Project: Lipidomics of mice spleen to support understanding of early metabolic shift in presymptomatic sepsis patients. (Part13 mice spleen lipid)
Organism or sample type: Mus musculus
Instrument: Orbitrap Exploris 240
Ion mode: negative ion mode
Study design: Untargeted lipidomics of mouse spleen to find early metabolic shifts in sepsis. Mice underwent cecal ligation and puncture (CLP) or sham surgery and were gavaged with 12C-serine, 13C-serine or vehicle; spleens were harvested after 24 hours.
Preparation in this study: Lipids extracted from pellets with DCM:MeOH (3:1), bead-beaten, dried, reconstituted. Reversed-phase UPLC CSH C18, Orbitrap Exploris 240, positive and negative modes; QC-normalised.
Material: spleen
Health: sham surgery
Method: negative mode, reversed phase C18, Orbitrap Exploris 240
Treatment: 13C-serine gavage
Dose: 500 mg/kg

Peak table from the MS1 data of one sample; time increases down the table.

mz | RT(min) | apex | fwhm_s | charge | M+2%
655.563 | 13.83 | 4.7e5 | 4 | 1 | -
628.544 | 13.83 | 4.5e5 | 4 | 1 | 40
1039.215 | 13.83 | 3.6e5 | 7 | 1 | 95
654.559 | 13.83 | 3.1e5 | 3 | - | -
772.586 | 13.83 | 2.3e5 | 5 | 1 | -
706.560 | 13.83 | 2.1e5 | 3 | - | -
341.049 | 13.83 | 1.5e5 | 14 | - | -
732.575 | 13.83 | 1.4e5 | 5 | - | -
1094.220 | 13.84 | 7.3e5 | 3 | 1 | 42
1380.108 | 13.84 | 3.7e5 | 3 | 1 | 81
1121.243 | 13.84 | 3.1e5 | 3 | 1 | -
1101.253 | 13.84 | 2.7e5 | 3 | 1 | 106
567.088 | 13.84 | 2.6e5 | 3 | - | -
1392.002 | 13.84 | 2.3e5 | 9 | - | -
953.590 | 13.84 | 2.0e5 | 3 | 1 | -
1010.130 | 13.84 | 1.9e5 | 3 | 1 | 51
867.649 | 13.84 | 1.7e5 | 3 | 1 | -
984.630 | 13.84 | 1.7e5 | 3 | 1 | -
1398.031 | 13.84 | 1.5e5 | 5 | 1 | -
1052.617 | 13.84 | 1.1e5 | 3 | - | -
1144.131 | 13.84 | 1.1e5 | 5 | - | -
859.689 | 13.85 | 7.7e5 | 4 | 1 | 22
1147.088 | 13.85 | 4.4e5 | 4 | 1 | 42
990.646 | 13.85 | 4.3e5 | 3 | 1 | -
1145.087 | 13.85 | 3.7e5 | 3 | 1 | -
461.116 | 13.85 | 2.8e5 | 4 | 1 | -
1379.107 | 13.85 | 2.3e5 | 7 | - | -
912.625 | 13.85 | 2.1e5 | 4 | 1 | 69
803.106 | 13.85 | 2.0e5 | 3 | 1 | 90
1114.229 | 13.85 | 1.9e5 | 4 | - | -
893.155 | 13.85 | 1.8e5 | 3 | - | -
1009.130 | 13.85 | 1.7e5 | 4 | - | -
1058.633 | 13.85 | 1.6e5 | 3 | 1 | -
927.677 | 13.85 | 1.6e5 | 5 | 1 | -
939.644 | 13.85 | 1.6e5 | 3 | 1 | -
1021.576 | 13.85 | 1.4e5 | 3 | 1 | -
1381.218 | 13.85 | 1.3e5 | 14 | - | -
981.621 | 13.85 | 1.3e5 | 3 | - | -
1074.603 | 13.85 | 1.2e5 | 3 | - | -
895.154 | 13.85 | 1.2e5 | 3 | - | -
1431.120 | 13.85 | 1.1e5 | 12 | - | -
1125.212 | 13.85 | 1.1e5 | 3 | - | -
1006.619 | 13.85 | 1.1e5 | 3 | - | -
616.224 | 13.85 | 1.1e5 | 13 | - | -
1215.155 | 13.85 | 1.0e5 | 3 | - | -
1329.201 | 13.85 | 1.0e5 | 5 | - | -
346.018 | 13.85 | 1.0e5 | 7 | - | -
1248.218 | 13.86 | 2.6e5 | 4 | 1 | 100
1180.185 | 13.86 | 1.9e5 | 3 | - | -
1247.219 | 13.86 | 1.7e5 | 4 | - | -
798.601 | 13.86 | 1.2e5 | 5 | - | -
1163.216 | 13.86 | 1.2e5 | 4 | - | -
818.627 | 13.87 | 7.0e5 | 4 | 1 | 56
896.643 | 13.87 | 6.5e5 | 4 | 1 | 20
493.242 | 13.87 | 2.1e5 | 7 | 1 | -
299.002 | 13.87 | 2.0e5 | 15 | - | -
833.673 | 13.87 | 1.7e5 | 5 | - | -
964.632 | 13.87 | 1.6e5 | 3 | 1 | -
1383.874 | 13.87 | 1.3e5 | 4 | 1 | -
1428.119 | 13.87 | 1.3e5 | 12 | - | -
229.920 | 13.87 | 1.1e5 | 13 | - | -
1263.138 | 13.88 | 2.9e5 | 12 | 1 | -
1265.230 | 13.88 | 2.5e5 | 7 | - | -
261.892 | 13.88 | 1.8e5 | 14 | - | -
502.138 | 13.88 | 1.4e5 | 14 | - | -
1304.214 | 13.88 | 1.3e5 | 14 | 1 | -
504.135 | 13.88 | 9.9e4 | 14 | - | -
703.581 | 13.89 | 5.1e5 | 3 | - | -
771.461 | 13.89 | 2.1e5 | 3 | - | -
1371.159 | 13.89 | 1.2e5 | 7 | - | -
1216.129 | 13.89 | 1.2e5 | 3 | - | -
805.583 | 13.89 | 1.1e5 | 3 | - | -
1190.230 | 13.89 | 1.0e5 | 7 | - | -
789.520 | 13.90 | 1.5e5 | 3 | - | -
1173.232 | 13.91 | 3.8e5 | 5 | - | -
654.560 | 13.91 | 1.7e5 | 2 | - | -
1346.226 | 13.93 | 7.2e5 | 5 | 1 | 103
664.589 | 13.93 | 6.7e5 | 3 | 1 | -
1038.235 | 13.93 | 5.2e5 | 3 | - | -
1040.228 | 13.93 | 3.9e5 | 3 | - | -
1267.227 | 13.93 | 3.8e5 | 11 | - | -
1262.285 | 13.93 | 3.6e5 | 5 | - | -
803.105 | 13.93 | 3.0e5 | 5 | - | -
1260.285 | 13.93 | 2.9e5 | 3 | 1 | -
1351.168 | 13.93 | 2.9e5 | 5 | 1 | 81
1387.173 | 13.93 | 2.6e5 | 5 | - | -
1361.293 | 13.93 | 2.4e5 | 4 | 1 | -
226.966 | 13.93 | 2.0e5 | 238 | - | -
508.876 | 13.93 | 2.0e5 | 11 | - | -
935.112 | 13.93 | 1.8e5 | 5 | - | -
1359.302 | 13.93 | 1.6e5 | 4 | 1 | -
421.226 | 13.93 | 1.4e5 | 27 | - | -
1273.304 | 13.94 | 6.8e5 | 4 | - | -
952.234 | 13.94 | 6.3e5 | 3 | 1 | 35
951.236 | 13.94 | 5.7e5 | 3 | - | -
1037.234 | 13.94 | 3.9e5 | 3 | - | -
913.663 | 13.94 | 3.7e5 | 5 | - | -
1388.173 | 13.94 | 3.6e5 | 5 | 1 | 70
203.074 | 13.94 | 3.6e5 | 4 | - | -
1011.200 | 13.94 | 3.4e5 | 5 | 1 | 69
